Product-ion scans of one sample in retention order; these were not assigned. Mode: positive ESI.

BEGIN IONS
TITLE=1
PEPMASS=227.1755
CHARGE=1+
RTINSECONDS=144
79.054 17
96.081 198
97.065 8
113.107 35
114.091 130
115.075 10
209.165 227
227.176 999
END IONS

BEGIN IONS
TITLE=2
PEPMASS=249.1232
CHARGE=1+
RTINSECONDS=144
127.075 61
188.144 18
203.120 44
205.134 30
214.123 36
231.043 18
231.077 16
231.115 131
231.149 476
249.124 999
END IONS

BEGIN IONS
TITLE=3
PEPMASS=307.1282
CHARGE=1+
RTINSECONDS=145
84.081 23
119.086 20
145.101 20
157.102 23
159.080 13
173.096 23
178.110 20
201.090 13
217.133 27
229.097 29
243.112 36
243.170 23
244.096 27
245.092 21
245.129 145
247.107 39
261.122 74
262.106 20
263.139 62
271.109 95
271.135 13
275.103 85
289.080 41
289.118 420
289.153 57
290.100 44
307.129 999
END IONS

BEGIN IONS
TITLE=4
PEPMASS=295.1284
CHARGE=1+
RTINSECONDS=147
131.086 21
133.101 18
151.075 18
161.097 22
175.075 21
189.091 21
203.071 19
206.118 15
215.083 29
215.118 20
231.113 432
232.097 22
233.094 31
233.129 31
235.060 15
235.108 20
249.124 84
250.107 25
251.139 17
259.070 15
259.108 108
260.092 20
277.082 51
277.118 504
277.152 38
278.101 31
295.129 999
END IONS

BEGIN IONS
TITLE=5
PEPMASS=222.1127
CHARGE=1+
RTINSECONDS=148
147.068 156
148.076 42
161.084 97
176.107 716
204.102 999
222.113 881
END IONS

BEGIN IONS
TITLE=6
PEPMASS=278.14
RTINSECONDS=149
98.060 29
158.081 760
204.087 55
232.097 23
232.133 36
234.148 35
260.089 35
260.126 62
260.165 44
278.139 999
END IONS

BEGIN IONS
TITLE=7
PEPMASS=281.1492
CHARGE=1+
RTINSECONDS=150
119.086 15
124.076 27
133.101 12
135.080 13
140.071 14
145.101 15
147.081 13
161.096 13
165.128 18
175.075 16
176.107 12
177.103 14
189.091 14
190.087 12
192.102 13
193.098 15
195.113 35
196.121 13
208.134 31
217.087 13
217.137 21
218.081 15
219.150 19
220.134 24
227.119 39
235.108 15
235.147 20
236.092 13
236.129 19
237.124 20
245.129 260
263.103 58
263.139 258
264.087 16
264.123 20
281.150 999
END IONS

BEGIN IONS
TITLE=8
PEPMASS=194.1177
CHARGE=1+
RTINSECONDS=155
95.086 18
107.049 17
120.080 16
126.055 19
134.096 26
135.044 291
136.076 17
148.075 11
148.112 15
149.059 11
150.091 19
151.075 21
162.091 127
163.061 11
166.086 29
166.123 16
170.973 11
176.070 56
176.107 62
176.143 14
181.061 11
181.073 62
194.117 999
END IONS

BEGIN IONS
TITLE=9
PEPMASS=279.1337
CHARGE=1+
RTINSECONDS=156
105.070 13
109.065 14
119.086 16
124.076 14
131.086 13
133.102 14
143.086 14
145.065 13
145.102 21
159.081 16
159.117 15
163.087 90
173.096 24
187.076 19
187.111 12
190.123 12
203.082 13
215.070 16
215.121 12
216.103 17
217.098 25
217.134 46
219.114 21
229.098 16
233.131 52
234.114 23
235.109 14
235.144 31
243.112 28
247.108 107
261.087 35
261.124 260
261.159 26
262.071 9
262.107 30
279.135 999
END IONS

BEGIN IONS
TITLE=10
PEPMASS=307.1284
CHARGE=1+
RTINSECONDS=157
84.081 60
110.060 20
124.076 30
136.076 12
145.101 30
159.081 24
159.118 24
161.097 20
171.117 22
173.097 24
175.075 21
178.110 57
215.107 26
215.140 63
216.103 20
217.136 37
218.119 22
221.092 26
229.098 23
243.112 43
243.170 62
244.097 22
245.093 14
245.129 235
247.107 32
261.122 76
262.109 22
263.139 129
271.108 174
275.139 21
289.081 46
289.118 272
289.154 74
290.103 46
290.140 24
307.129 999
END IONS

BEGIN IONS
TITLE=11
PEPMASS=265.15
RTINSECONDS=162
107.085 34
159.080 37
201.103 31
203.119 96
204.102 40
219.117 99
220.096 41
221.129 99
229.098 521
229.132 40
230.082 31
234.076 34
247.108 999
247.144 219
248.092 161
248.129 37
END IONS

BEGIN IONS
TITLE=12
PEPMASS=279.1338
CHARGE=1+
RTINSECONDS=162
95.049 10
105.070 11
119.086 12
124.076 12
143.086 13
145.065 10
145.101 14
159.081 14
159.117 10
163.087 220
173.096 15
181.097 17
187.075 11
187.112 13
191.084 17
202.124 10
206.106 10
215.071 10
216.102 18
217.098 11
217.134 97
219.115 25
233.083 13
233.088 11
233.129 31
234.113 11
235.146 24
243.112 20
244.097 14
247.108 61
261.087 27
261.124 232
261.158 19
262.108 22
262.145 14
279.135 999
END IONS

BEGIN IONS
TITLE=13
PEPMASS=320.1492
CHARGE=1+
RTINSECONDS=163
96.081 19
202.123 57
202.159 26
230.154 449
240.139 35
246.149 38
256.135 20
258.149 165
274.146 25
276.160 52
276.196 19
285.096 21
302.109 44
302.142 54
302.176 50
303.134 17
320.150 999
END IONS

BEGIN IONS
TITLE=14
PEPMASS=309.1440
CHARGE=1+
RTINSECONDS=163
124.076 47
145.101 26
147.081 27
173.096 31
175.112 31
189.091 29
190.087 29
202.123 42
203.104 33
204.102 25
205.098 25
217.084 34
219.114 32
223.108 55
224.116 25
245.083 30
245.120 33
245.126 32
246.113 72
247.107 27
247.145 84
248.092 30
249.123 27
259.107 26
263.101 43
263.138 63
264.124 30
265.154 43
273.085 28
273.123 121
274.108 68
277.118 36
291.096 99
291.134 339
292.119 118
309.145 999
END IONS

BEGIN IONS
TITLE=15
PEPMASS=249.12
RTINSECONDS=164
188.094 38
203.120 88
216.090 68
231.113 999
231.147 42
232.097 59
249.124 998
END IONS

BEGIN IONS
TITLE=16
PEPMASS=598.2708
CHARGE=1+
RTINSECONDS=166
110.060 71
124.076 211
125.060 211
142.087 382
166.087 34
184.097 999
216.124 68
END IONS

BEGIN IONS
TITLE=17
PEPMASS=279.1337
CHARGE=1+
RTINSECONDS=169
105.070 17
119.086 25
122.060 25
124.076 29
137.096 21
143.085 16
145.065 18
145.101 23
147.081 16
159.081 23
161.096 19
163.075 18
173.096 27
187.075 24
187.111 29
189.139 18
190.123 20
205.087 17
215.071 16
216.103 43
217.097 17
217.135 28
219.115 18
229.098 19
233.080 21
233.131 55
234.076 17
234.113 21
235.144 31
243.115 59
247.109 28
261.087 20
261.124 377
261.159 52
262.108 53
279.135 999
END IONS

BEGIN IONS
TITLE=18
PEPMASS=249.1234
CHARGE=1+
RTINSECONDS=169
188.094 39
203.119 78
216.090 69
231.113 999
232.097 56
249.124 716
END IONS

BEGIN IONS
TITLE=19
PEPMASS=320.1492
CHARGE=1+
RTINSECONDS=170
96.081 32
202.123 88
202.159 47
230.117 24
230.154 755
240.138 55
246.149 44
256.134 24
258.149 286
276.159 119
302.114 120
302.142 25
320.150 999
END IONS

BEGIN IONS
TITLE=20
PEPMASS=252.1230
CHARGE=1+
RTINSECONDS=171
105.070 45
188.107 39
206.118 37
216.102 220
216.122 63
234.075 38
234.113 999
252.123 193
END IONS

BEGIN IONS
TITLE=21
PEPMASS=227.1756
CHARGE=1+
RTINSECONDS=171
83.086 39
100.112 999
135.081 36
209.165 318
227.176 445
END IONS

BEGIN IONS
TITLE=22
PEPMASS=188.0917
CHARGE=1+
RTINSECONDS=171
82.029 36
86.060 170
96.044 145
98.060 30
114.055 452
128.071 999
129.055 41
142.086 43
146.081 826
156.066 432
188.092 90
END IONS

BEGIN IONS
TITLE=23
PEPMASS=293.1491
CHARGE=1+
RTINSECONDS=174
131.086 12
133.101 11
136.076 18
145.102 12
157.102 11
159.081 14
159.117 12
173.096 14
185.096 12
187.112 9
201.091 12
203.155 29
205.098 35
206.119 39
215.118 11
216.125 10
229.137 34
230.081 9
230.118 12
231.116 19
231.150 126
233.129 14
243.113 21
247.108 17
247.144 57
248.092 9
248.127 15
249.160 43
257.093 11
257.129 19
258.113 16
261.125 28
275.102 54
275.139 287
276.123 24
293.150 999
END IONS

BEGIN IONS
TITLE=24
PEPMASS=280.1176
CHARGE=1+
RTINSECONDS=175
124.076 24
145.101 20
148.076 20
154.087 34
160.075 18
165.103 25
174.091 40
178.086 18
188.071 49
188.108 29
189.079 49
192.065 19
194.081 48
200.071 21
202.086 67
216.067 106
216.102 136
218.082 56
218.117 40
220.096 36
220.134 30
226.051 18
230.082 31
234.076 30
234.112 113
234.150 31
244.060 26
244.097 103
248.092 384
252.123 54
262.071 80
262.107 364
262.146 41
262.183 51
263.140 32
280.118 999
END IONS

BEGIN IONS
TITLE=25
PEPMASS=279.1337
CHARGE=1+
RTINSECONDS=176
93.070 18
105.070 18
110.060 17
119.086 18
131.086 18
145.102 36
147.081 25
149.024 19
159.081 25
161.096 19
173.096 26
177.091 17
187.087 19
187.112 20
188.107 22
189.091 17
190.123 28
201.103 18
205.086 17
215.120 20
216.103 19
217.137 31
219.114 26
229.098 48
233.082 22
233.128 41
234.113 20
235.145 37
243.113 53
244.098 17
247.108 47
261.086 36
261.124 336
261.158 52
262.108 49
279.135 999
END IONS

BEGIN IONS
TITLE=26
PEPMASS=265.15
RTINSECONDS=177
119.086 39
120.081 146
131.086 31
133.101 34
147.080 35
159.081 33
159.117 34
173.095 43
174.079 101
175.087 70
176.107 34
177.091 42
191.121 52
201.103 34
202.087 35
203.119 200
204.102 40
206.118 30
219.116 220
219.150 201
220.097 65
221.129 34
229.097 34
229.135 158
233.093 41
233.128 53
237.124 261
247.108 692
247.144 999
248.092 46
248.127 43
END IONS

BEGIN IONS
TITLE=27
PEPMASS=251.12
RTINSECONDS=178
150.078 999
215.118 302
233.092 75
233.129 233
END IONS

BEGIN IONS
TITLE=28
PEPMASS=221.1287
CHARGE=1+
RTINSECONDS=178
160.100 48
175.075 31
175.124 99
188.095 59
203.118 999
221.129 860
END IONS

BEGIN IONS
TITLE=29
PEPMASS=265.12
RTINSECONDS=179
120.081 133
138.102 42
174.092 36
203.119 49
203.154 34
219.114 41
219.150 214
220.098 31
229.134 255
247.108 172
247.144 999
248.092 30
248.127 46
265.119 572
END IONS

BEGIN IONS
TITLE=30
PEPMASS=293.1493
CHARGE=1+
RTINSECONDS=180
105.070 14
124.076 24
127.050 26
131.085 18
136.076 47
145.101 14
152.071 18
157.101 18
159.081 19
173.095 18
177.091 14
187.074 17
187.111 17
201.089 21
204.048 16
215.120 41
216.126 16
229.087 13
229.124 18
230.118 24
231.115 40
231.149 16
233.131 21
243.113 17
247.106 20
247.145 65
248.129 14
249.160 32
257.127 27
258.113 15
261.123 45
275.103 75
275.139 309
276.086 14
276.123 28
293.150 999
END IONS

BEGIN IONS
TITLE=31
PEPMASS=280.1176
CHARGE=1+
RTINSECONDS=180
124.076 52
138.091 15
145.101 14
147.092 66
160.076 32
165.103 52
174.092 39
176.107 28
178.086 33
180.101 25
188.071 51
188.107 42
189.078 46
190.123 27
192.066 79
192.103 27
194.118 15
202.085 58
206.118 27
216.102 77
218.118 33
220.098 40
220.134 52
230.081 39
234.078 26
234.112 122
234.149 28
235.145 24
244.096 60
248.092 440
262.035 24
262.072 55
262.107 362
262.148 83
262.181 75
280.118 999
END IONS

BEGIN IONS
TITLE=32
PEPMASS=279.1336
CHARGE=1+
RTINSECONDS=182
105.070 25
110.060 27
119.086 26
124.076 35
131.086 32
143.086 29
145.065 23
145.101 53
157.102 26
159.080 42
159.117 26
161.096 25
173.096 48
177.091 25
187.075 23
187.112 31
190.123 27
191.107 29
215.106 24
216.103 28
217.135 38
218.118 28
219.114 37
229.098 24
233.133 72
234.112 47
235.145 51
243.115 99
247.108 47
247.144 24
251.139 24
261.087 35
261.123 402
261.160 67
262.107 52
279.135 999
END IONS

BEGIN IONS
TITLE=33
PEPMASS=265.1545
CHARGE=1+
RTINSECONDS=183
203.119 23
219.114 20
219.150 155
220.098 21
229.135 32
247.110 78
247.144 645
265.155 999
END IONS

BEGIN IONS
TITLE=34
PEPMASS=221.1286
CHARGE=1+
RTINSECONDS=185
105.070 24
119.086 23
133.065 20
133.101 27
146.084 27
147.080 28
147.117 30
161.096 36
174.079 58
175.073 39
175.088 43
175.111 24
175.124 120
176.108 29
177.066 18
189.103 35
193.135 33
203.033 21
203.082 25
203.118 571
204.103 29
221.129 999
END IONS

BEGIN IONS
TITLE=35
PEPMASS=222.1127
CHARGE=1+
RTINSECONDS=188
161.084 64
162.091 45
176.107 211
190.086 37
194.117 44
204.066 87
204.102 933
204.139 80
222.113 999
END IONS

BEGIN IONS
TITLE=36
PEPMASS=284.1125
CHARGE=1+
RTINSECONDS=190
84.081 38
89.060 61
105.070 46
107.086 138
109.065 48
123.081 40
124.076 40
133.065 56
151.076 85
161.097 42
163.076 38
164.107 47
174.092 41
176.107 46
177.092 48
192.102 254
194.118 63
206.083 44
220.062 56
220.097 156
220.134 47
221.081 43
222.114 50
224.093 52
224.128 70
224.166 36
238.108 297
239.147 56
248.056 64
248.092 94
248.134 46
266.068 62
266.103 999
266.146 182
266.177 78
284.113 367
END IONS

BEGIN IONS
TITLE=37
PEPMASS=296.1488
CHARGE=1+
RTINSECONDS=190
80.050 24
93.070 23
105.070 47
107.086 33
132.081 52
133.065 32
149.096 177
160.076 42
161.096 25
163.111 24
165.091 165
176.107 39
178.086 47
190.122 37
191.107 96
192.102 96
204.101 37
206.082 26
206.117 34
208.133 99
218.118 27
222.112 36
223.133 34
232.097 54
232.134 32
234.112 30
238.108 112
250.108 103
250.144 279
251.147 64
254.138 36
260.092 30
278.103 137
278.139 81
278.175 56
296.149 999
END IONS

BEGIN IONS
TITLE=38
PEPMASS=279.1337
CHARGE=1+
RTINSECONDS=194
147.092 999
203.118 51
247.108 106
261.123 58
279.134 249
END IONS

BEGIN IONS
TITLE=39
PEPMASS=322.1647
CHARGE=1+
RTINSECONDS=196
96.081 9
110.060 7
124.076 9
138.128 12
154.086 8
161.097 6
164.144 10
202.123 8
230.154 51
232.135 8
240.139 9
244.096 12
258.113 13
258.149 15
262.109 8
276.091 7
276.124 33
276.160 41
277.117 6
286.109 10
286.145 10
290.102 8
304.082 14
304.120 33
304.155 37
304.191 9
322.165 999
END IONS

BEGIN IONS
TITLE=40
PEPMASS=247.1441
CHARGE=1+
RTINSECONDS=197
159.081 15
174.115 17
186.116 17
201.089 17
201.139 143
202.123 16
203.155 21
229.061 15
229.096 13
229.134 428
247.144 999
END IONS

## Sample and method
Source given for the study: environmental samples
Acquired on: Q Exactive
Method: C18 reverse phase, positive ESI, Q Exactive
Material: seawater dissolved organic matter
Latitude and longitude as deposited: 34.85 N, 121.48 W
Extract: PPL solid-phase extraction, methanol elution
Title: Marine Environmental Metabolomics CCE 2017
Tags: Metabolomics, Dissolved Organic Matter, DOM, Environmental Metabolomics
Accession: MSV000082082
